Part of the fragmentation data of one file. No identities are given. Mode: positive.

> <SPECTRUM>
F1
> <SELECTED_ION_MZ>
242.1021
# m/e	rel. int.
201.0069	100

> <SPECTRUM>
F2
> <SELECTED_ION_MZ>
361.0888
# m/e	rel. int.
303.0493	50
212.9859	100

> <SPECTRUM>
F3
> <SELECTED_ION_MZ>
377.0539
# m/e	rel. int.
303.0493	50
212.9859	100

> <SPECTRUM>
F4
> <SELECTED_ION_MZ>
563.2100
# m/e	rel. int.
563.2093	100
212.9857	9

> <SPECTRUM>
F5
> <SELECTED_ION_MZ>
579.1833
# m/e	rel. int.
563.2093	100
212.9857	9
